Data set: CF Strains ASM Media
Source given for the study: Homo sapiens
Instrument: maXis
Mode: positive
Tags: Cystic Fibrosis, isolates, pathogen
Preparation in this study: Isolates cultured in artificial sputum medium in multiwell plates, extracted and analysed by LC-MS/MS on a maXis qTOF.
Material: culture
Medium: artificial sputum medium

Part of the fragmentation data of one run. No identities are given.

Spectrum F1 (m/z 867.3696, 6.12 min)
{"peaks": [[453.1680, 999], [454.1697, 272], [455.1670, 159], [437.1934, 101], [438.1986, 31], [389.1555, 28], [456.1940, 23], [119.0889, 23], [353.0293, 23], [214.9911, 23], [439.1984, 22], [495.1315, 22], [603.0327, 22], [348.9737, 22], [764.9550, 21], [140.0701, 21], [151.8644, 20], [451.2115, 20]]}

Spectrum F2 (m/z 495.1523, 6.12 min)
{"peaks": [[437.1933, 999], [438.1958, 348], [266.9660, 135], [261.1261, 131], [347.0787, 113], [271.8601, 111], [438.2523, 109], [238.9651, 107], [231.1724, 105], [398.2229, 99], [143.0976, 97], [109.1013, 87], [231.0152, 87], [252.0579, 85], [260.9431, 83], [319.9200, 81], [465.1804, 81], [113.1411, 77], [248.0408, 77], [303.1264, 75], [439.2244, 69], [439.1911, 57], [438.4082, 53], [437.8424, 49], [219.1400, 40]]}

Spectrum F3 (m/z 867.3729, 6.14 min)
{"peaks": [[453.1677, 999], [454.1703, 270], [437.1891, 110], [455.1682, 75], [438.1896, 62], [264.2706, 28], [345.7468, 27], [440.3249, 27], [244.1150, 24], [432.2410, 24], [456.1620, 24], [456.2927, 24], [99.8905, 23], [453.2878, 22], [120.0910, 22], [736.9191, 22], [173.0206, 21], [458.8554, 21], [622.9992, 20], [809.0952, 20]]}

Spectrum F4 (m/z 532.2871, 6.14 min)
{"peaks": [[437.1906, 999], [119.0879, 921], [438.1969, 651], [439.2003, 313], [143.0976, 200], [133.0646, 183], [220.1338, 157], [120.0910, 152], [260.1120, 134], [86.0983, 128], [225.0807, 128], [101.0601, 126], [436.4833, 126], [285.0780, 119], [279.2248, 117], [370.3922, 117], [334.0565, 109], [129.0595, 107], [251.1467, 107], [263.1270, 107], [118.0868, 103], [356.8755, 103], [447.3436, 103], [524.3588, 101], [103.0743, 99], [441.9239, 99], [85.0465, 97], [276.0517, 97]]}

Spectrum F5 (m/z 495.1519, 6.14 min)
{"peaks": [[437.1931, 999], [438.1963, 306], [439.2066, 300], [241.8932, 174], [187.0935, 136], [226.9425, 136], [358.1722, 136], [328.9822, 134], [250.0862, 130], [185.0761, 127], [269.0259, 127], [212.0372, 121], [271.9716, 116], [157.0721, 107], [223.8448, 107], [295.2425, 103], [251.0585, 101], [259.0743, 98], [119.0845, 94], [231.9800, 89], [437.2893, 89], [215.0145, 85], [164.9206, 83], [322.9672, 80], [460.2587, 78], [303.1125, 72], [438.2542, 72], [280.2022, 69]]}

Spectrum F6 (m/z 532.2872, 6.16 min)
{"peaks": [[437.1945, 999], [438.1937, 403], [439.1986, 216], [120.0886, 193], [119.0892, 176], [117.9742, 138], [281.1343, 112], [217.1209, 108], [285.1447, 103], [399.1432, 103], [184.9623, 98], [239.1399, 98], [413.2448, 98], [190.0879, 92], [118.0864, 90], [315.1871, 89], [491.3694, 89], [377.1631, 85], [441.8899, 83], [359.9119, 82], [231.1509, 80], [339.2314, 76], [503.3119, 75], [327.2102, 73], [136.0829, 71], [213.0251, 71], [304.1166, 71], [269.0744, 69]]}

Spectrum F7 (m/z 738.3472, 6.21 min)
{"peaks": [[437.1933, 999], [438.2007, 237], [324.1402, 175], [184.0824, 158], [308.2983, 87], [231.1483, 83], [129.1364, 82], [339.0417, 81], [640.2850, 77], [644.0143, 76], [287.1224, 73], [376.9864, 69], [623.1286, 69], [183.9314, 68], [565.1429, 66], [331.1782, 65], [371.2116, 63], [395.0363, 63], [321.2771, 62], [570.3056, 62], [439.1977, 60], [324.1760, 58], [361.2677, 56], [580.9312, 56], [501.0722, 55], [658.9953, 55], [226.9666, 53], [572.9338, 50]]}

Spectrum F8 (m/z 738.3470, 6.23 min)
{"peaks": [[437.1966, 999], [438.2006, 336], [204.0980, 187], [643.2861, 187], [604.1365, 135], [63.9138, 131], [142.0486, 127], [439.2016, 119], [387.2443, 113], [324.1393, 109], [451.7734, 109], [463.6811, 103], [626.2733, 103], [736.4930, 103], [157.0423, 99], [184.0693, 99], [491.9300, 99], [259.0072, 97], [447.9578, 97], [577.5295, 93], [645.0003, 93], [647.0021, 93], [437.0525, 91], [698.4003, 91], [185.1356, 89], [440.4084, 89], [417.1014, 87], [642.2177, 85]]}

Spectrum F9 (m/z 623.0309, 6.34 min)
{"peaks": [[623.0351, 999], [540.0052, 796], [475.9981, 489], [558.0136, 260], [455.9777, 252], [140.1594, 229], [477.9910, 190], [619.2830, 177], [437.2100, 169], [247.9905, 164], [129.1046, 159], [620.4163, 159], [413.9860, 156], [465.0899, 156], [435.9722, 153], [469.4513, 151], [540.9938, 151], [307.1401, 148], [476.9940, 148], [514.9061, 135], [248.9838, 133], [289.1769, 130], [414.9642, 127], [331.9606, 125], [353.9648, 125], [372.1998, 125], [455.9844, 125], [166.0072, 122]]}

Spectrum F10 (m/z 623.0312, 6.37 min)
{"peaks": [[623.0307, 999], [540.0002, 540], [621.4072, 327], [331.9592, 299], [475.9991, 288], [558.0108, 281], [393.9633, 242], [172.9944, 228], [184.0633, 228], [207.9811, 220], [620.6691, 220], [346.8675, 217], [351.9659, 213], [391.9720, 206], [293.0978, 199], [495.6754, 199], [522.5939, 192], [212.1702, 185], [458.9203, 185], [476.0555, 181], [621.1891, 181], [353.9651, 178], [541.0047, 178], [188.0981, 174], [291.9385, 174], [363.2877, 174], [478.0000, 174], [478.9722, 174]]}

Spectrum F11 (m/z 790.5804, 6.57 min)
{"peaks": [[184.0731, 999], [125.0088, 179], [108.8667, 145], [175.0949, 145], [605.5471, 134], [166.1251, 127], [788.7556, 125], [247.1117, 123], [603.5618, 119], [416.2327, 117], [647.5932, 117], [788.6830, 117], [340.2282, 114], [341.3070, 114], [651.5652, 114], [670.8142, 114], [627.5469, 112], [651.5145, 112], [185.0679, 110], [366.7246, 110], [627.4075, 110], [543.1919, 108], [200.8901, 106], [434.0734, 106], [710.5714, 106], [405.8713, 104], [770.9589, 104], [339.2865, 101]]}

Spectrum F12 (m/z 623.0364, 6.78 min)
{"peaks": [[623.0319, 999], [540.0070, 739], [477.9913, 666], [292.9295, 460], [306.9380, 412], [270.9789, 400], [353.0252, 394], [621.0353, 376], [289.9278, 363], [514.0134, 363], [193.0124, 357], [373.9653, 357], [621.4153, 357], [395.9647, 345], [524.2582, 345], [519.9885, 339], [618.5560, 339], [119.0150, 333], [262.0743, 327], [475.9856, 327], [516.1428, 321], [538.9147, 315], [541.0045, 315], [247.9279, 309], [495.1531, 309], [475.9980, 303], [620.0400, 303], [457.0016, 291]]}

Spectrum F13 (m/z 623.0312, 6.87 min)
{"peaks": [[623.0335, 999], [540.0038, 861], [541.0066, 646], [393.9679, 628], [477.9913, 454], [349.9784, 430], [463.2141, 425], [620.4014, 419], [534.9856, 413], [426.1826, 401], [619.3868, 395], [456.0003, 389], [496.0027, 389], [104.1121, 371], [309.2373, 365], [396.0161, 359], [416.0582, 359], [558.0212, 359], [413.9836, 347], [394.0012, 335], [524.2718, 335], [223.0987, 329], [209.1897, 323], [400.3317, 323], [310.9911, 317], [485.2507, 317], [125.9931, 311], [229.9256, 305]]}

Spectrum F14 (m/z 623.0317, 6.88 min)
{"peaks": [[540.0076, 999], [623.0291, 877], [475.9986, 712], [558.0194, 640], [311.9454, 619], [477.9929, 590], [413.9727, 539], [445.2595, 518], [246.2032, 496], [470.9254, 496], [415.9729, 489], [103.0076, 474], [393.3150, 468], [140.1523, 460], [212.9178, 453], [148.8589, 446], [402.8293, 439], [345.0298, 431], [621.5259, 424], [270.9854, 417], [577.2469, 417], [227.9826, 410], [334.1034, 410], [524.2719, 403], [528.1614, 403], [559.0027, 403], [101.0640, 395], [318.9605, 395]]}

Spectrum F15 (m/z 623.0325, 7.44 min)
{"peaks": [[623.0316, 999], [540.0046, 880], [558.0292, 432], [540.0911, 368], [314.9509, 358], [331.9510, 333], [356.9578, 323], [415.9718, 323], [255.8845, 318], [477.9895, 303], [167.9980, 288], [242.2765, 288], [332.9998, 288], [186.9629, 283], [206.9702, 283], [186.0236, 278], [379.1967, 278], [393.9688, 278], [620.3817, 273], [193.1229, 268], [269.9394, 268], [329.9561, 263], [621.3376, 263], [274.9442, 258], [435.9847, 253], [333.9581, 244], [468.1515, 244], [565.9599, 244]]}

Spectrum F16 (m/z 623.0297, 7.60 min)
{"peaks": [[623.0327, 999], [540.0008, 937], [264.2695, 914], [558.0217, 668], [413.9671, 630], [321.2497, 584], [438.2038, 569], [477.9783, 561], [351.9540, 538], [323.2618, 522], [371.9696, 515], [319.2307, 500], [620.4391, 500], [185.9666, 484], [233.2318, 476], [157.1292, 469], [274.9352, 469], [311.9436, 461], [378.2295, 461], [311.7908, 438], [355.9481, 438], [523.0436, 438], [313.7102, 430], [475.0842, 415], [520.0701, 407], [525.9845, 407], [184.0820, 399], [325.2345, 399]]}

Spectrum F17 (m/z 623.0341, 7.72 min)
{"peaks": [[540.0038, 999], [623.0316, 951], [477.9976, 624], [620.4391, 467], [393.9786, 415], [264.2710, 358], [558.0117, 358], [455.9879, 292], [184.0713, 266], [305.2131, 266], [164.9587, 262], [476.0205, 262], [376.2450, 258], [321.2365, 253], [166.0533, 249], [282.2219, 249], [475.9873, 244], [274.9395, 240], [355.8806, 240], [267.1541, 223], [560.3321, 223], [133.0690, 214], [296.9285, 214], [332.9597, 214], [277.2218, 210], [282.1885, 210], [413.9871, 210], [243.9377, 205]]}

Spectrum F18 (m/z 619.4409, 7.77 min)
{"peaks": [[619.4386, 999], [540.0120, 695], [477.9784, 536], [353.9598, 438], [478.9921, 386], [455.9962, 376], [476.0000, 371], [558.0149, 360], [191.1117, 355], [498.9737, 355], [267.9412, 350], [523.7353, 335], [204.0865, 330], [185.1301, 319], [264.2701, 314], [123.1181, 304], [99.9938, 288], [169.9542, 278], [323.2137, 273], [393.9751, 268], [309.0069, 263], [291.9507, 258], [334.2163, 258], [479.7015, 252], [312.9365, 247], [321.0694, 247], [457.9884, 247], [416.9965, 232]]}

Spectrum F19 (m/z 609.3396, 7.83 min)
{"peaks": [[609.3395, 999], [428.1505, 87], [575.0377, 81], [322.2432, 78], [121.1015, 77], [207.0275, 77], [207.0875, 76], [137.1098, 74], [543.2704, 74], [312.1982, 71], [369.8984, 71], [177.1129, 70], [266.9300, 68], [315.1943, 68], [467.3628, 67], [566.2719, 67], [467.2873, 66], [438.3037, 63], [264.1605, 62], [446.1709, 61], [179.1344, 60], [196.8646, 52], [255.2361, 51], [321.2391, 51], [260.8560, 50], [322.2741, 47], [309.0835, 46], [177.1340, 45]]}

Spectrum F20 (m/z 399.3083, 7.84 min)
{"peaks": [[399.3054, 999], [168.9837, 153], [97.1029, 146], [198.9675, 126], [268.2958, 126], [296.2951, 126], [290.2630, 124], [355.6707, 124], [343.2144, 120], [299.2726, 117], [314.0483, 115], [344.2400, 115], [205.1185, 111], [238.8634, 106], [339.3779, 106], [345.3584, 106], [118.0865, 102], [176.0694, 97], [315.1837, 97], [129.1497, 95], [342.2182, 86], [382.0587, 84], [184.0686, 80], [111.1412, 66], [261.1065, 55], [397.2869, 55]]}

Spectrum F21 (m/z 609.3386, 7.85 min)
{"peaks": [[609.3381, 999], [532.8175, 77], [347.3005, 76], [525.3600, 75], [506.3624, 65], [525.1870, 65], [177.1261, 63], [228.0005, 61], [272.8340, 59], [521.5897, 57], [306.7604, 56], [356.8412, 56], [351.1341, 55], [280.1187, 52], [275.1472, 51], [427.3159, 51], [268.2664, 50], [167.9799, 47], [256.8201, 47], [512.3831, 45], [590.3876, 45], [331.9159, 44], [198.0545, 43], [317.1276, 39], [428.0189, 39], [481.4092, 39], [479.0134, 36], [607.3303, 34]]}

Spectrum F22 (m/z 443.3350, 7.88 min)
{"peaks": [[443.3332, 999], [102.0917, 145], [164.9305, 130], [141.1329, 121], [251.2281, 121], [199.1412, 119], [342.2694, 110], [354.1649, 108], [130.0638, 106], [284.2609, 106], [264.9523, 104], [277.1454, 104], [283.2642, 102], [341.3176, 97], [342.3208, 97], [181.0255, 95], [301.2839, 93], [323.3131, 93], [325.0024, 87], [327.2963, 87], [256.1418, 82], [340.3252, 82], [426.3341, 82], [441.2421, 82], [255.1502, 78], [233.1467, 76], [377.7267, 67], [343.2188, 65]]}

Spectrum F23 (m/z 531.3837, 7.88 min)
{"peaks": [[531.3873, 999], [290.2018, 173], [111.0426, 150], [321.2382, 148], [283.2612, 139], [343.2262, 137], [511.2989, 130], [460.2748, 125], [369.1988, 116], [501.3423, 116], [177.0466, 105], [411.3757, 102], [346.7522, 100], [241.0402, 93], [288.1161, 93], [484.2436, 91], [477.2874, 89], [374.3154, 86], [390.0964, 86], [410.4892, 84], [144.0668, 82], [432.7982, 82], [453.0661, 82], [496.3875, 80], [507.3510, 64], [485.2896, 59]]}

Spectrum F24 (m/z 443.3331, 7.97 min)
{"peaks": [[443.3314, 999], [123.1205, 108], [441.4053, 102], [227.1099, 101], [231.9857, 99], [156.1390, 90], [294.9484, 84], [422.2480, 84], [135.1153, 77], [340.3196, 75], [440.4035, 75], [339.0337, 73], [343.3148, 72], [341.3288, 70], [334.3431, 68], [408.2733, 68], [425.2104, 58], [441.2424, 50], [319.2586, 39]]}

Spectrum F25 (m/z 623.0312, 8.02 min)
{"peaks": [[540.0043, 999], [623.0322, 667], [558.0101, 637], [455.9775, 465], [264.2746, 362], [477.9952, 353], [125.0978, 276], [312.2476, 276], [258.1888, 271], [265.2585, 271], [602.9055, 271], [140.0348, 263], [202.1176, 263], [351.9545, 258], [131.0361, 254], [311.3034, 254], [252.2686, 246], [230.9819, 241], [333.9538, 241], [194.8201, 237], [352.9358, 233], [293.2477, 220], [294.3175, 220], [347.9754, 220], [541.0097, 220], [245.9975, 215], [377.2601, 215], [379.2085, 215]]}

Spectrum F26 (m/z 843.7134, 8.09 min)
{"peaks": [[184.0740, 999], [723.4781, 267], [703.6559, 228], [662.6115, 179], [783.5491, 170], [356.3870, 140], [704.6646, 138], [578.5370, 136], [782.5668, 134], [579.5654, 131], [204.0835, 129], [147.1153, 123], [146.9815, 121], [371.2376, 121], [185.0704, 116], [123.1157, 114], [126.0533, 112], [164.0282, 112], [186.0751, 112], [438.2121, 110], [539.3577, 110], [497.0125, 105], [207.9982, 103], [644.5865, 101], [725.5510, 101], [261.9713, 99], [267.2743, 97], [338.7995, 97]]}

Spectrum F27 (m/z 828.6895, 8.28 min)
{"peaks": [[184.0744, 999], [264.2697, 178], [630.6182, 129], [825.6441, 101], [631.6221, 96], [186.0887, 69], [648.6247, 66], [127.0372, 61], [142.9453, 61], [185.0777, 59], [129.0413, 58], [339.2887, 58], [642.5690, 57], [643.5945, 57], [124.9999, 55], [293.3020, 53], [109.1012, 51], [265.2763, 51], [92.8778, 50], [184.1280, 50], [354.9963, 48], [144.0669, 47], [183.9257, 47], [279.2378, 47], [480.3545, 47], [204.0828, 46], [341.3180, 46], [275.0945, 45]]}

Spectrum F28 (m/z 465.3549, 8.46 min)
{"peaks": [[311.2958, 999], [368.3539, 912], [465.3539, 448], [123.1158, 306], [369.3578, 286], [102.0943, 225], [294.2254, 152], [239.1432, 138], [133.0874, 132], [328.3130, 132], [256.2631, 126], [257.1516, 120], [163.1740, 118], [282.0284, 111], [295.9771, 109], [184.1658, 107], [225.0478, 105], [186.9493, 101], [195.1281, 101], [132.1055, 97], [137.1308, 97], [184.9516, 97], [312.2997, 93], [412.3687, 91], [153.1703, 85], [407.2060, 85], [367.6578, 83], [367.6845, 83]]}

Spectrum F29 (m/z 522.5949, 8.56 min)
{"peaks": [[522.5950, 999], [103.0398, 127], [182.0836, 111], [383.3651, 103], [301.9677, 102], [491.0830, 98], [352.3456, 91], [172.0752, 89], [502.3936, 86], [464.2712, 82], [321.2436, 80], [519.2518, 80], [310.0697, 78], [216.0618, 77], [520.2558, 75], [353.2977, 73], [184.0712, 68], [315.2012, 66], [433.1542, 66], [270.3220, 64], [315.9180, 64], [226.2480, 62], [285.2957, 59], [413.3862, 55], [427.6775, 52], [461.3931, 50], [468.4308, 43]]}

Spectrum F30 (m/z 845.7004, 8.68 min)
{"peaks": [[184.0737, 999], [661.6069, 286], [204.0860, 155], [282.2897, 107], [292.2983, 97], [756.5479, 96], [185.0806, 93], [126.0531, 88], [150.0641, 88], [284.2927, 87], [512.1849, 86], [86.0963, 84], [187.0742, 83], [423.4169, 83], [366.1458, 81], [782.5592, 81], [371.2413, 78], [478.0218, 77], [186.0750, 75], [551.1658, 74], [660.2956, 74], [687.6139, 74], [662.6111, 72], [318.2932, 67], [644.6165, 67], [703.6621, 67], [812.7505, 67], [659.5960, 65]]}

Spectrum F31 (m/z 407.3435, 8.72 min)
{"peaks": [[407.3403, 999], [264.2693, 436], [184.0758, 248], [182.0866, 197], [125.0027, 130], [109.0909, 116], [185.0789, 114], [145.0182, 111], [131.9891, 107], [89.0616, 106], [393.0789, 104], [126.0044, 102], [166.0663, 95], [391.3389, 95], [403.1730, 91], [247.0245, 90], [405.3263, 88], [247.2401, 86], [363.2160, 86], [265.2766, 84], [251.0397, 83], [107.0884, 79], [313.0491, 79], [183.1019, 76], [283.2686, 72], [141.0387, 70], [294.2393, 70], [294.9865, 69]]}

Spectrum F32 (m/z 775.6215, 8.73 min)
{"peaks": [[184.0746, 999], [631.5752, 131], [125.0015, 127], [185.0777, 127], [187.1371, 99], [264.2707, 94], [146.9444, 86], [121.1050, 81], [143.9621, 79], [278.2160, 74], [385.2705, 74], [186.0998, 72], [592.5737, 72], [630.7435, 72], [109.1034, 71], [127.0083, 69], [605.5249, 69], [579.5233, 67], [124.0130, 66], [773.5891, 66], [204.0894, 65], [737.5940, 65], [632.5607, 62], [387.2560, 61], [349.2523, 60], [742.5475, 60], [633.5771, 58], [350.3565, 57]]}

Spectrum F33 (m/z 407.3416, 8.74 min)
{"peaks": [[407.3401, 999], [184.0749, 602], [125.0043, 137], [196.0984, 131], [82.0685, 107], [374.0930, 104], [182.0850, 101], [348.8881, 98], [204.1717, 86], [265.1696, 86], [265.2723, 85], [292.2919, 85], [345.3808, 82], [81.0685, 79], [391.0831, 79], [105.0676, 77], [405.2909, 76], [339.0633, 75], [146.9925, 73], [182.9673, 69], [195.0893, 69], [195.0643, 67], [168.0290, 66], [185.0895, 66], [250.1238, 63], [236.1677, 60], [264.2703, 53], [202.1120, 51]]}

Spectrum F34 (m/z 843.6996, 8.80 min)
{"peaks": [[184.0743, 999], [185.0800, 188], [783.5605, 169], [577.5286, 113], [784.5656, 100], [841.4312, 84], [146.9780, 80], [579.5425, 80], [339.2863, 76], [684.6463, 76], [138.0553, 74], [442.2411, 73], [152.1436, 70], [157.0719, 70], [634.6526, 69], [97.1051, 67], [186.0759, 67], [204.0835, 67], [498.7557, 67], [663.5998, 67], [756.5519, 65], [582.3828, 63], [782.5865, 62], [116.8434, 60], [724.5219, 60], [576.5068, 59], [600.5109, 59], [782.6595, 59]]}

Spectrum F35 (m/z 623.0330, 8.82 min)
{"peaks": [[264.2730, 999], [623.0297, 584], [621.3773, 401], [131.0884, 364], [604.6060, 355], [620.3913, 332], [300.1261, 327], [252.2755, 317], [606.5927, 317], [106.0540, 303], [556.4101, 303], [458.3775, 285], [292.3088, 280], [586.5861, 280], [621.5082, 280], [177.1182, 266], [176.9198, 261], [87.0433, 248], [282.2816, 248], [292.2031, 248], [415.9609, 248], [249.2536, 238], [461.3934, 238], [604.6588, 238], [115.0732, 233], [282.0717, 229], [358.2773, 229], [478.3308, 224]]}

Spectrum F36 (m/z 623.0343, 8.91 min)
{"peaks": [[264.2661, 999], [540.0140, 986], [252.2662, 762], [623.0332, 618], [477.9921, 565], [558.0001, 493], [184.0723, 453], [151.1499, 414], [368.3557, 407], [603.4327, 407], [515.3124, 401], [523.3304, 394], [265.2738, 388], [331.9618, 388], [111.0512, 368], [337.2648, 361], [413.9638, 361], [283.2611, 355], [351.9506, 355], [103.0097, 348], [621.4618, 348], [321.2795, 342], [340.3566, 342], [393.9659, 342], [570.8320, 342], [288.9337, 335], [371.3146, 335], [587.6093, 335]]}

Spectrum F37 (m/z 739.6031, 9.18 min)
{"peaks": [[381.2982, 999], [184.0748, 942], [382.3026, 319], [185.0770, 291], [603.5303, 188], [381.3755, 127], [186.0793, 113], [385.2336, 112], [578.5311, 103], [381.3512, 95], [156.1367, 84], [138.0682, 81], [381.2008, 79], [248.2548, 70], [120.9693, 69], [164.0078, 69], [204.0875, 68], [206.0992, 66], [601.5191, 66], [736.4633, 66], [484.4107, 63], [639.5050, 63], [423.3316, 62], [572.4670, 61], [735.5721, 60], [111.1203, 59], [126.0043, 59], [184.2279, 59]]}

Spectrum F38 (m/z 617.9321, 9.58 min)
{"peaks": [[615.5814, 999], [101.0719, 722], [177.1128, 702], [604.5871, 695], [87.0488, 567], [166.0993, 533], [211.2098, 513], [187.0361, 479], [133.0904, 472], [220.1836, 472], [101.0919, 466], [428.3108, 459], [177.1657, 452], [600.4960, 452], [144.0790, 446], [286.3072, 439], [411.3719, 439], [615.4336, 425], [558.0286, 419], [334.1867, 412], [267.1962, 405], [232.1432, 378], [366.1382, 378], [579.2494, 378], [603.5931, 378], [569.4264, 364], [479.3178, 351], [100.1129, 344]]}

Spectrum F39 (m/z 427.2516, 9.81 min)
{"peaks": [[179.0021, 999], [164.9880, 791], [194.9980, 596], [214.9872, 552], [247.0662, 548], [427.2508, 543], [197.0151, 486], [198.9893, 451], [210.9920, 434], [229.0029, 361], [263.0576, 361], [165.9843, 348], [213.0051, 335], [180.9825, 329], [265.0734, 313], [196.9751, 276], [145.0564, 261], [247.0137, 241], [195.9943, 217], [182.9766, 208], [233.0013, 193], [279.0994, 180], [198.0114, 169], [231.0192, 166], [227.9766, 164], [123.9023, 149], [248.0062, 149], [123.1114, 145]]}

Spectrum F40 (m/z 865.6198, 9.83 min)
{"peaks": [[865.6221, 999], [782.5748, 195], [603.5296, 161], [283.0170, 123], [133.1056, 103], [177.1127, 103], [221.1727, 96], [184.0797, 94], [606.5546, 94], [848.4424, 94], [844.6278, 93], [862.7134, 90], [548.4016, 85], [198.8636, 82], [285.0069, 79], [448.2933, 78], [478.5475, 78], [604.5415, 78], [684.8745, 78], [806.6075, 76], [89.0595, 75], [495.3013, 75], [579.5248, 75], [133.0849, 73], [863.5590, 73], [178.1141, 71], [689.6271, 71], [749.5660, 71]]}

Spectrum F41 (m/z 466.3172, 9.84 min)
{"peaks": [[426.2959, 999], [185.0027, 933], [188.0729, 894], [389.2527, 854], [428.2559, 841], [244.2853, 788], [451.3499, 788], [419.2385, 749], [313.2911, 723], [424.2761, 723], [426.3381, 723], [209.1578, 710], [225.1578, 710], [345.3064, 710], [427.2487, 710], [329.1149, 683], [463.3932, 683], [438.1909, 670], [423.3022, 631], [419.3240, 604], [447.4393, 604], [463.3205, 604], [239.1506, 591], [377.3289, 578], [195.1250, 552], [443.3072, 552], [195.9951, 539], [427.3196, 539]]}

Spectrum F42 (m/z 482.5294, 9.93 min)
{"peaks": [[482.5300, 999], [480.5473, 280], [464.5172, 189], [254.2858, 143], [256.2631, 143], [286.3184, 112], [228.2619, 107], [433.3656, 107], [258.2788, 99], [324.3510, 92], [368.2985, 87], [465.5196, 86], [439.2908, 79], [269.2475, 78], [182.1911, 76], [161.1364, 75], [480.5178, 75], [282.3081, 74], [85.0300, 72], [442.1619, 72], [478.5266, 71], [380.3081, 69], [230.2544, 68], [252.2693, 65], [393.2954, 64], [433.2911, 61], [214.2601, 58], [179.1106, 57]]}

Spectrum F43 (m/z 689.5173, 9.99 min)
{"peaks": [[689.5151, 999], [687.4403, 114], [319.2151, 65], [687.5554, 65], [278.9623, 63], [99.0479, 58], [399.2508, 58], [648.5043, 57], [155.0086, 56], [181.0472, 54], [229.9408, 52], [265.2732, 52], [161.1338, 51], [307.0984, 51], [294.3175, 50], [422.1488, 49], [268.3253, 48], [123.1181, 47], [185.1517, 47], [448.2436, 47], [96.0909, 46], [659.4284, 46], [205.1107, 44], [291.2122, 43], [367.2769, 43], [521.3950, 43], [166.0969, 42], [346.1718, 41]]}

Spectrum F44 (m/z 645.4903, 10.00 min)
{"peaks": [[645.4909, 999], [264.2681, 296], [183.2175, 61], [457.2951, 61], [123.1181, 54], [643.4329, 53], [283.2683, 52], [176.0643, 50], [389.1004, 50], [531.2407, 49], [114.1369, 48], [489.5078, 47], [152.1045, 46], [575.2621, 46], [305.1612, 44], [608.8651, 44], [270.1747, 43], [181.1173, 42], [229.1427, 42], [391.2128, 42], [117.0907, 40], [181.1348, 40], [139.9595, 39], [569.3275, 39], [252.2730, 38], [327.2465, 38], [532.3776, 38], [177.1183, 37]]}

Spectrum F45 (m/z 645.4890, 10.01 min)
{"peaks": [[645.4893, 999], [264.2676, 155], [265.2710, 99], [252.2672, 76], [643.3356, 61], [458.2135, 60], [505.3968, 60], [87.8892, 59], [285.3059, 58], [230.1366, 57], [278.2886, 55], [480.2891, 55], [393.3070, 54], [400.8170, 54], [157.1218, 53], [95.0939, 52], [351.2533, 52], [643.9761, 52], [371.2301, 51], [195.1225, 50], [261.9584, 50], [405.3307, 50], [88.0327, 48], [98.9845, 48], [512.4822, 48], [586.5638, 48], [215.1629, 47], [567.1805, 47]]}

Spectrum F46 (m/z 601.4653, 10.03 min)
{"peaks": [[601.4640, 999], [87.0453, 60], [123.1247, 59], [599.8006, 56], [284.2931, 55], [465.2189, 54], [296.8603, 53], [376.2107, 53], [301.3156, 50], [118.0866, 50], [389.3319, 50], [579.4321, 50], [377.2332, 49], [433.9785, 48], [208.0042, 47], [242.2891, 45], [454.4309, 45], [177.1236, 45], [166.0867, 44], [258.2719, 44], [498.2769, 44], [407.0177, 43], [388.3324, 42], [249.1283, 40], [269.0618, 40], [430.2719, 40], [599.4598, 39], [569.9302, 38]]}

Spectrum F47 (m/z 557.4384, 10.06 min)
{"peaks": [[557.4369, 999], [298.2796, 62], [115.0796, 58], [433.2702, 52], [163.0775, 50], [446.8051, 50], [348.1791, 49], [554.5637, 49], [375.1508, 48], [471.3784, 48], [417.8441, 47], [422.3911, 47], [270.2399, 46], [380.1494, 46], [151.1449, 45], [302.1509, 45], [234.1983, 44], [301.1877, 43], [514.4055, 43], [251.0551, 42], [327.3039, 42], [520.5099, 42], [312.3246, 41], [508.5478, 41], [87.0433, 40], [363.1736, 40], [503.8161, 39], [311.2929, 39]]}

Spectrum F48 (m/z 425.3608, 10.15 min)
{"peaks": [[425.3604, 999], [123.1158, 159], [368.3899, 145], [352.1854, 140], [423.3272, 138], [238.2586, 136], [272.2927, 134], [312.3247, 131], [423.2414, 129], [157.0969, 117], [146.9828, 115], [225.1610, 110], [263.2792, 110], [365.1844, 108], [371.1574, 108], [125.0044, 106], [308.3242, 97], [174.9845, 94], [179.0680, 94], [279.0552, 92], [333.2138, 92], [405.3588, 90], [131.0065, 85], [222.0608, 85], [336.3198, 78], [125.0199, 76], [284.2795, 76], [309.3423, 64]]}

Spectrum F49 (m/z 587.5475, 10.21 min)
{"peaks": [[587.5551, 999], [548.5943, 128], [109.1014, 91], [519.2964, 87], [552.6431, 87], [558.0101, 87], [585.6218, 84], [107.9707, 83], [242.8064, 78], [306.2182, 78], [87.0454, 77], [223.1318, 73], [238.9530, 73], [506.9811, 73], [584.5496, 73], [426.3947, 71], [132.1011, 70], [217.1214, 68], [389.2932, 67], [83.0838, 66], [546.3555, 64], [499.2856, 61], [526.3049, 61], [542.4703, 61], [585.4583, 60], [323.3106, 57], [486.9215, 57], [418.1945, 56]]}

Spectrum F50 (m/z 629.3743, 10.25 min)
{"peaks": [[629.3734, 999], [207.0364, 122], [88.0497, 120], [474.3185, 118], [370.1897, 112], [260.2501, 110], [627.4957, 106], [208.0014, 102], [454.3673, 102], [608.6304, 102], [264.8560, 100], [358.2740, 100], [284.2867, 98], [313.1443, 98], [335.2458, 94], [499.2540, 94], [602.2523, 94], [585.5253, 92], [582.1105, 90], [117.0865, 88], [314.2709, 88], [453.3594, 86], [482.8593, 86], [142.9646, 84], [179.0549, 84], [515.4709, 84], [206.0508, 82], [285.2662, 82]]}

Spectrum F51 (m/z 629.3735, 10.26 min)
{"peaks": [[629.3770, 999], [626.6508, 201], [626.4134, 191], [264.2719, 184], [593.2604, 162], [426.4043, 147], [625.8896, 147], [277.1557, 145], [133.0691, 142], [135.1200, 140], [327.0414, 140], [233.1651, 135], [175.1449, 120], [533.4328, 120], [358.1832, 118], [601.5101, 115], [626.2975, 115], [157.1293, 110], [417.3364, 108], [529.4643, 108], [533.6302, 108], [115.9727, 105], [228.1537, 105], [399.3618, 103], [433.1751, 103], [589.3402, 103], [445.2980, 100], [287.9883, 98]]}
